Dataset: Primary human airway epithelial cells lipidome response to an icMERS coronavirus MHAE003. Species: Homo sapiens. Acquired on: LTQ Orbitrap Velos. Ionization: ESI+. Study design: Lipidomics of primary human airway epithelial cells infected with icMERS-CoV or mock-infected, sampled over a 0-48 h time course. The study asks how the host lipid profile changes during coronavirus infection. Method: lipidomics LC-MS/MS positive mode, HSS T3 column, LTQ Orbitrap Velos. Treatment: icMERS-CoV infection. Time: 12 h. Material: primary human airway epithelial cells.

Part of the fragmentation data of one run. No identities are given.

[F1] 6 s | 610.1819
Product m/z: 149.0448,167.0555,221.0841,225.0427,239.0946,266.9995,281.0510,285.0096,299.0616,344.9764,355.0697,373.0805,400.9849,415.0364,418.9948,489.0543
RelativeIntensity: 1552,592,2372,222,1490,117,1109,2695,2129,437,10000,163,851,1005,836,227

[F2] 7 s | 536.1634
Product m/z: 149.0448,167.0553,221.0840,223.0631,225.0425,239.0945,281.0510,297.0827,299.0616,326.9649,341.0175,344.9761,355.0692,359.0284,415.0363,503.1071
RelativeIntensity: 4675,1777,981,971,306,614,5420,149,10000,220,759,2104,237,1689,4482,350

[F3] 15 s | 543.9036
Product m/z: 137.1162,204.1853,208.1040,277.3383,325.9783,337.7042,339.2764,386.4505,397.6787,399.7126,401.7021,411.4465,421.0185,435.4581,439.4584,452.6963,456.2868,462.6943,463.4607,479.2705,480.4068,484.3379,486.3647,487.5597,488.4647,498.4639,499.4679,500.4182,502.4985,507.2681,509.4042,516.6921,525.7123,526.4086,527.3657,528.2777
RelativeIntensity: 1126,1387,1138,1126,1815,1061,1504,1052,1997,1046,1420,1979,1118,3643,2000,1436,1740,3804,5088,1366,5474,4619,5068,1639,1153,6479,8574,5483,1160,1649,2468,1143,10000,9849,9526,4229

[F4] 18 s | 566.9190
Product m/z: 183.1977,196.0875,298.2699,300.1498,332.3009,350.3472,366.4021,421.3136,427.4902,440.4373,446.2812,451.4322,463.2935,467.3686,469.2698,477.2676,485.4108,495.2544,503.4029,504.3351,507.4540,509.4002,511.4542,521.6645,522.4232,523.4438,526.0386,531.1031,532.5857,543.9818,545.6265,548.6500,549.5106,550.3940,557.9503,559.0289
RelativeIntensity: 1125,1026,887,831,1476,922,1099,1075,1328,833,975,1079,2554,1024,2295,2479,2181,1519,4641,2930,936,1803,1427,5098,6313,4294,10000,2114,1694,2325,3877,7046,9761,1646,1445,1224

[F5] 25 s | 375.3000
Product m/z: 128.1495,134.1262,149.0861,187.1640,198.2218,201.2557,212.1263,217.2551,240.9992,255.2458,262.9453,265.2534,277.0619,278.1792,285.1439,286.3410,289.1952,293.2897,294.3610,299.0202,311.3838,312.2653,313.1753,315.2363,316.2847,317.0888,329.2314,330.3356,331.2284,333.2027,334.1439,339.0060,340.0122,357.1941,358.1711,359.2653
RelativeIntensity: 935,287,279,352,356,667,368,662,522,296,1350,305,783,356,432,369,555,1136,1185,274,702,1183,1283,2578,733,872,1504,3081,1422,2832,625,1115,552,10000,2888,859

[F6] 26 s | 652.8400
Product m/z: 290.3596,309.2954,351.4106,361.2397,371.2817,377.1822,393.3384,415.3384,433.1112,466.6520,467.7521,473.3744,482.4543,491.4888,522.5551,535.2882,536.9955,549.3527,553.7058,554.6136,555.3627,568.4922,573.2911,581.3663,589.3503,590.1309,593.2331,594.5200,607.9274,611.1534,623.9843,635.1086,636.3644,637.3862,641.2708,643.6370
RelativeIntensity: 1077,720,519,584,607,718,576,546,962,526,1300,840,525,489,634,1143,740,644,1169,515,1824,840,707,518,1876,527,1124,1005,1904,893,930,10000,4807,539,1074,1225

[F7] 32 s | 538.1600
Product m/z: 97.0651,100.0212,140.0987,149.0447,150.0436,151.0416,167.0554,168.0548,221.0834,223.0645,223.8649,224.0636,225.0580,239.0951,241.0900,245.2726,281.0507,282.0517,283.0484,295.1297,299.0614,300.0623,301.0588,341.0210,343.0149,344.9755,345.9776,346.9744,359.0268,360.0278,361.0262,415.0332,416.0363,417.0341,488.8091,505.1054
RelativeIntensity: 305,229,261,6392,824,1522,2351,486,1055,921,241,382,473,635,349,257,4233,2174,5439,287,8823,4387,10000,465,1057,699,419,1393,554,718,2291,1152,1475,9883,289,2529

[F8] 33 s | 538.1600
Product m/z: 281.2183,282.1380,283.1087,440.1637,475.1746,478.1269,493.5135,494.3829,503.4174,504.3293,505.2548,506.3758,519.8780,520.6563,521.2765,522.1478
RelativeIntensity: 558,389,1154,115,125,177,230,126,106,165,3721,175,448,913,10000,294

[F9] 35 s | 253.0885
Product m/z: 97.0513,113.1082,123.1672,125.0074,154.1501,155.0767,156.9588,161.1988,168.2025,169.1378,177.1992,179.2316,180.2338,181.2253,182.1678,191.2200,193.1258,195.1437,196.2156,197.2536,207.2073,209.2418,216.1394,217.1970,225.2469,232.9577,235.2573,236.1688
RelativeIntensity: 119,480,249,102,931,462,220,130,113,787,182,246,3015,2544,276,312,742,2617,4041,780,402,163,136,1181,526,113,10000,2074

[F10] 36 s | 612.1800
Product m/z: 149.0447,151.0416,167.0557,221.0840,222.0842,223.0800,239.0944,240.0941,241.0906,281.0514,282.0523,283.0488,285.0096,286.0097,287.0062,299.0615,300.0612,301.0581,308.9540,321.1041,344.9761,346.9734,355.0693,356.0701,357.0672,375.0829,394.8393,400.9833,401.9829,402.9822,415.0366,416.0360,417.0331,418.9969,419.9926,420.9933
RelativeIntensity: 2327,406,709,2769,714,1267,1980,533,652,1289,374,739,2520,1151,1610,1603,703,1409,159,155,224,397,5933,3857,10000,228,206,502,313,993,301,274,1237,490,283,1116

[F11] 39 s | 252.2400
Product m/z: 138.1532,141.1398,167.0307,179.1064,180.2330,181.0233,194.1494,208.2093,211.1371,234.2343,235.2625
RelativeIntensity: 2325,172,164,181,10000,465,181,138,170,828,492

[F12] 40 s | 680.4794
Product m/z: 233.0836,340.2257,364.4338,383.4573,448.0185,491.2493,492.9347,501.5464,539.3918,540.2826,541.1725,542.2089,545.7228,550.4617,554.2781,581.8283,582.4971,583.2689,588.5395,590.8406,599.5292,609.2002,617.2892,618.3232,619.3600,620.2344,621.2779,624.6118,636.0709,637.2565,644.3573,645.3598,651.2527,654.2450,662.6726,663.6555
RelativeIntensity: 724,1151,1102,923,714,772,590,1031,798,1019,632,615,731,677,917,1238,752,1171,950,1442,2346,737,770,573,1403,741,1400,3376,1214,734,773,820,773,2440,10000,1085

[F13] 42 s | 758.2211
Product m/z: 91.0580,97.8679,135.8357,135.8982,143.8958,149.0447,167.0553,169.8002,184.0733,221.0839,225.0423,239.0945,251.7660,281.0510,285.0089,299.0617,301.8999,313.3267,324.9817,341.0181,344.9756,355.0692,359.0281,376.8011,415.0354,445.8579,461.3927,464.4072,585.5797,629.4885,736.1253
RelativeIntensity: 502,440,602,515,482,10000,4575,433,1431,4355,3767,2493,504,6714,2295,9946,511,425,576,3425,3601,3201,7788,393,2115,464,468,490,473,509,435

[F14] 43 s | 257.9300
Product m/z: 91.0027,92.8957,113.0591,115.8499,123.9279,161.8678,162.1496,180.9514,202.7750,224.1142,257.9325
RelativeIntensity: 699,730,982,806,761,703,847,804,808,750,10000

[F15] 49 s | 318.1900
Product m/z: 108.8691,139.0686,157.1562,174.0266,184.9201,199.1855,203.2134,212.1100,215.9539,233.2395,233.9624,237.1527,241.2337,243.1794,251.2925,255.2850,258.0934,258.9999,266.0842,273.3207,289.1230,290.2689,299.3651,300.2636,301.2393,302.0461,305.2988
RelativeIntensity: 676,360,2512,278,919,524,520,1293,884,783,277,289,781,1130,295,2357,3086,1061,761,3625,591,452,608,6436,10000,468,251

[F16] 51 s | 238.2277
Product m/z: 86.9888,113.0436,121.1627,124.1635,132.0520,133.1246,138.1655,140.0610,155.0669,155.9490,165.0052,166.2152,177.2048,178.1794,179.1900,182.1299,184.8990,195.1960,196.1856,197.0463,197.9088,202.1745,210.2541,215.1759,215.9298
RelativeIntensity: 134,366,182,5327,114,154,3962,666,152,123,196,10000,152,1641,386,251,134,464,1331,3325,684,192,414,614,342

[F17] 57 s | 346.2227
Product m/z: 64.9152,105.9594,111.0666,115.9206,136.1214,150.9749,181.1528,194.1754,201.2380,204.0275,214.2407,215.1664,219.2210,225.2739,240.7613,243.2044,245.2915,256.9858,258.1225,261.1805,265.2642,276.2931,283.2006,286.1655,287.0249,288.1466,298.2161,300.1327,301.3219,302.0551,303.1717,304.9065,306.0368,311.2233,329.3094,330.8666
RelativeIntensity: 675,345,321,382,555,260,388,307,1538,541,626,730,256,522,646,343,276,842,528,734,2142,1327,9434,964,1719,3418,577,1181,6177,471,485,1842,558,1659,10000,626

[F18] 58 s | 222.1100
Product m/z: 58.0567,97.9918,113.0942,137.9964,152.1812,162.1293,177.0966,178.2230,179.0482,180.8785,194.1733,199.0934,205.2340
RelativeIntensity: 501,307,314,1174,869,1251,419,10000,2465,6606,1166,782,1270

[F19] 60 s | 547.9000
Product m/z: 169.0571,293.3572,295.9640,309.3447,358.4422,379.3850,415.3602,419.3786,421.6730,427.2762,428.4202,431.4730,433.3129,445.2590,449.2861,450.2704,455.5099,459.2654,466.5199,467.5720,470.1382,475.9261,484.0175,485.1968,487.9951,489.2083,495.8031,497.4191,502.6703,503.3201,504.2441,505.0248,529.8134,531.0200,531.6707,542.1841
RelativeIntensity: 1011,1201,769,739,890,697,1470,671,1423,1445,989,952,930,1676,1212,1615,1356,2583,695,2061,921,1118,751,6509,5000,1442,1519,682,820,3711,1423,701,10000,5923,1552,1145

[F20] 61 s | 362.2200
Product m/z: 110.1319,139.8939,157.1956,173.1911,187.1218,195.1535,205.1259,228.2048,250.2660,270.3297,272.9181,274.2815,275.0901,278.2420,284.2572,288.2509,299.2643,300.8931,302.1629,303.0929,306.3536,309.3537,317.2906,318.3123,318.9975,321.7563,327.3360,345.2901
RelativeIntensity: 687,594,606,1013,759,1528,584,640,1251,574,714,884,1016,580,686,934,4087,2218,2925,919,2041,2217,8032,2078,2759,701,1807,10000

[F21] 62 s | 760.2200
Product m/z: 222.8695,249.0586,281.1992,282.0725,283.1978,341.2167,342.1195,343.3512,356.3022,357.2535,415.3139,416.3871,417.2658,429.3325,430.4147,431.3572,503.4903,504.3393,505.3276,515.4490,552.3802,568.2052,575.7502,662.0497,673.1598,675.7073,679.1643,684.8510,715.5042,716.3018,717.6311,727.3733,741.3146,742.0153,742.9568,744.1338
RelativeIntensity: 1144,655,7520,4229,6030,1711,984,1249,1543,2102,1157,618,556,2443,3875,6094,3811,4980,10000,567,568,500,3833,1488,675,542,1050,531,910,512,1346,605,614,1492,2839,670

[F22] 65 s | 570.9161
Product m/z: 183.0591,234.2739,283.3474,324.9702,343.2546,366.3562,370.4073,398.8272,412.5010,427.2548,431.1452,443.4788,453.4596,455.2304,473.4101,478.1387,481.5240,487.0615,489.7574,498.4439,505.5613,508.4136,509.2820,511.1401,513.7590,515.7260,522.7985,525.4913,527.1511,529.2634,535.1597,541.0736,550.9635,552.6802,553.5067,554.4470
RelativeIntensity: 1320,867,1843,814,1126,1010,963,1025,989,812,2739,802,1170,1389,1858,1268,1161,959,969,811,1388,2871,2200,3489,853,2192,1103,3281,2634,1610,1537,903,1880,5435,10000,3892

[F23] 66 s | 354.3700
Product m/z: 103.0974,114.1522,174.0945,175.2193,177.2262,207.0905,209.2469,211.1902,244.0259,252.9329,255.1511,257.0770,262.1194,267.2253,269.2997,277.1748,280.1299,285.1003,287.2538,291.1715,292.2492,293.2559,294.1917,295.1048,296.3056,304.3112,308.7379,311.2423,312.3771,313.2187,319.2751,327.3385,336.2772,337.2679,338.3129,339.0424
RelativeIntensity: 2801,742,414,2783,679,642,432,658,711,1008,859,1070,441,3637,492,602,644,429,417,922,610,1042,750,2809,1276,790,1475,1323,1240,1098,2971,725,10000,7994,459,410

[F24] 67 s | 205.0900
Product m/z: 62.9185,81.0767,109.1435,113.8611,117.1579,130.8770,137.1009,149.0769,161.0030,163.0791,164.0352
RelativeIntensity: 578,565,2123,778,818,948,3352,1158,1406,3877,10000

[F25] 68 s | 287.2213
Product m/z: 97.0050,98.9844,106.9140,111.0205,124.9999,128.9533,160.9761,177.0673,178.0705,179.0607,185.1178,191.1388,203.1268,222.9713,224.9650,240.2588,248.7985
RelativeIntensity: 454,422,162,432,401,312,362,10000,209,165,252,190,254,267,594,176,173

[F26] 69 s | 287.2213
Product m/z: 61.0823,81.1012,89.0636,128.9880,140.8568,149.0837,159.0552,171.1490,177.1589,177.9001,185.1143,185.9901,187.0872,195.2346,197.0340,201.9121,203.2036,213.0852,215.0784,216.1946,217.0478,217.8183,225.1302,227.2030,228.0648,237.1365,242.0965,245.2570,246.0453,247.3016,248.0818,251.3129,259.2529,260.2150,262.0529,269.3224
RelativeIntensity: 179,120,128,413,541,342,1241,259,5161,1354,950,158,881,132,294,241,468,1058,175,149,239,521,2308,1958,610,141,723,5405,938,175,700,664,247,197,189,10000

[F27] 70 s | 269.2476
Product m/z: 111.0983,123.1454,135.0834,166.1021,167.2162,169.2137,176.8730,179.8146,187.2342,191.2328,193.2159,207.0477,210.2269,211.2178,215.2501,224.2619,225.1279,251.2891,252.3041,255.2944
RelativeIntensity: 397,1505,242,168,218,146,260,203,115,379,441,317,285,344,350,365,174,10000,335,227

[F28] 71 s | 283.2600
Product m/z: 146.0732,147.1789,149.1839,161.1234,182.9053,185.1480,191.2094,196.1376,211.8721,239.2163,241.2390,242.1749,248.1867,262.7555
RelativeIntensity: 4392,3262,4878,2874,2795,6675,2036,3745,1870,5796,10000,4053,1381,2664

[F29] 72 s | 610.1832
Product m/z: 149.0448,167.0555,221.0841,225.0418,239.0947,266.9988,268.9785,281.0512,285.0096,299.0617,344.9762,355.0698,359.0295,373.0815,400.9843,415.0363,418.9949,489.0563
RelativeIntensity: 1427,490,2317,213,1750,121,104,1058,3013,2179,466,10000,130,209,1003,952,800,194

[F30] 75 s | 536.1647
Product m/z: 149.0448,167.0553,221.0841,223.0632,225.0423,239.0947,281.0510,283.0295,297.0821,299.0616,326.9647,341.0175,344.9760,355.0693,359.0286,415.0364,503.1054
RelativeIntensity: 4736,1847,985,953,373,594,5459,119,131,10000,276,710,2205,227,1455,4370,220

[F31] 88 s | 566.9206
Product m/z: 229.2662,243.2369,254.2678,309.3100,354.6730,382.2448,397.3615,433.4680,437.3615,447.4243,450.4228,451.3029,464.9262,469.2132,470.4723,485.4684,493.3279,495.0966,503.9191,507.0446,509.1198,511.3882,521.8387,522.7652,523.5713,524.2515,526.1477,527.5580,531.4495,536.7125,543.8492,548.4337,549.1824,550.0396,556.3729,558.3549
RelativeIntensity: 854,766,1671,573,526,859,642,929,659,471,511,618,1188,1389,506,789,962,724,1666,3889,573,1426,4983,1028,1492,1713,7983,569,2035,782,699,2235,10000,1898,2192,1588

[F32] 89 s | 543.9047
Product m/z: 211.0242,297.3448,390.2892,422.7274,430.4059,431.4108,445.6586,453.3695,455.3956,457.7810,459.2692,463.4511,464.3821,468.5245,469.6668,480.0200,481.4944,484.2181,495.2661,499.3197,500.5527,501.3008,502.2658,504.8736,508.2629,509.6890,512.6990,514.2604,517.2189,522.0523,523.7906,525.4993,526.6006,527.4987,534.6042,542.2623
RelativeIntensity: 523,548,876,1437,983,544,2983,1012,649,773,1954,1531,1310,1175,1324,480,2666,1212,462,3008,809,631,1421,931,1340,1458,1411,833,501,539,507,5376,10000,2935,1520,429

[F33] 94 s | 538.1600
Product m/z: 134.8589,149.0448,150.0437,151.0420,163.1267,167.0554,169.0516,171.0654,183.0091,221.0843,222.0832,223.0653,225.0585,239.0942,281.0514,282.0510,283.0483,299.0614,300.0623,301.0587,341.0095,343.0165,344.9748,345.9753,346.9739,352.3461,359.0293,360.0288,361.0261,415.0357,416.0377,417.0346,427.2709,487.8356,505.1064,515.8594
RelativeIntensity: 306,7559,1110,1240,274,3213,780,319,287,734,372,1115,605,715,5391,1953,5391,9302,3506,10000,411,836,1187,713,3428,284,809,604,1721,753,1139,7812,275,294,706,308

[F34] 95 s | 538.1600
Product m/z: 281.1620,282.0989,283.1107,299.3040,475.3697,478.0796,478.9999,493.2729,494.2174,502.4144,503.3141,505.2059,520.0931,521.2711,522.3115
RelativeIntensity: 693,382,1005,125,107,157,127,134,101,106,162,3948,659,10000,268

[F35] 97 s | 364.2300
Product m/z: 99.0171,115.0857,123.0786,129.8871,141.1496,149.1084,165.1942,169.0987,181.8474,193.0062,205.2493,232.1782,234.2604,241.2963,244.1123,248.3129,251.2359,267.3311,280.3224,284.2346,290.3358,293.1504,300.8247,303.2943,304.1950,305.2193,306.1006,311.2203,319.3653,320.1924,321.2514,322.9168,329.3351,336.3653,346.2136,347.3188
RelativeIntensity: 1742,1832,2119,362,958,357,457,1858,363,399,387,682,871,695,387,1438,953,1111,339,381,839,302,1236,463,1068,1786,1252,339,1770,1660,1191,1020,917,337,10000,2805

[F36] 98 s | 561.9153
Product m/z: 153.0169,239.2651,255.2255,257.2644,279.3486,306.7112,335.1787,362.2190,373.3192,379.6739,426.8954,440.4360,441.4718,446.1999,457.4416,460.0787,463.5287,473.2963,480.8909,487.2624,497.5575,498.7957,502.0146,506.0283,516.4428,517.2636,518.3842,520.9994,526.5439,527.4789,531.3788,543.5343,544.5418,545.4987,548.5273,553.5135
RelativeIntensity: 939,1249,1243,1300,1092,1486,884,3081,1389,1598,1011,880,1191,1019,1829,1356,986,1398,992,895,1022,1873,5776,862,2172,4929,2273,1860,1791,2081,1696,7632,10000,4062,1245,1084

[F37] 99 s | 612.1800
Product m/z: 106.9165,149.0448,151.0414,167.0553,221.0842,222.0844,223.0793,225.0432,239.0947,240.0952,241.0912,281.0504,282.0527,283.0488,285.0094,286.0096,287.0067,299.0618,300.0627,301.0585,344.9741,345.9741,346.9747,355.0699,356.0701,357.0672,375.0293,401.9830,402.9836,415.0342,417.0354,418.9943,420.9927,456.4415,491.0569,525.0154
RelativeIntensity: 191,2108,385,964,3025,873,1091,225,1832,471,593,989,336,763,2681,749,1713,1810,728,1738,255,196,503,6494,3975,10000,170,282,1016,328,1201,480,1171,179,280,202

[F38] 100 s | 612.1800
Product m/z: 221.1691,222.1941,223.2852,269.1267,281.1805,282.1171,283.1761,355.1534,356.1296,357.1526,357.9117,371.2512,372.2076,373.2342,415.1963,417.2934,491.2584,549.2214,551.1595,552.6170,561.6573,567.8120,571.0930,579.2774,593.9106,595.2916
RelativeIntensity: 418,105,136,249,412,235,357,5010,3123,10000,650,404,172,550,117,141,150,247,114,104,111,131,115,975,303,739

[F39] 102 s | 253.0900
Product m/z: 137.0864,141.0565,175.2122,177.1195,181.2193,181.8706,197.1204,199.1267,208.0862,211.2132,218.0910,236.2400,237.2552
RelativeIntensity: 714,834,948,579,8901,988,7231,551,1190,2520,1140,10000,1011

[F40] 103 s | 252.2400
Product m/z: 118.1002,138.1599,141.0193,152.0843,153.1892,154.1098,163.1889,169.1892,170.1518,180.9574,192.2251,193.2249,195.2482,198.2133,207.0691,210.7736,216.1689,225.0252,233.1537
RelativeIntensity: 130,10000,426,185,8154,576,134,287,106,1860,413,300,3586,212,355,530,278,175,103
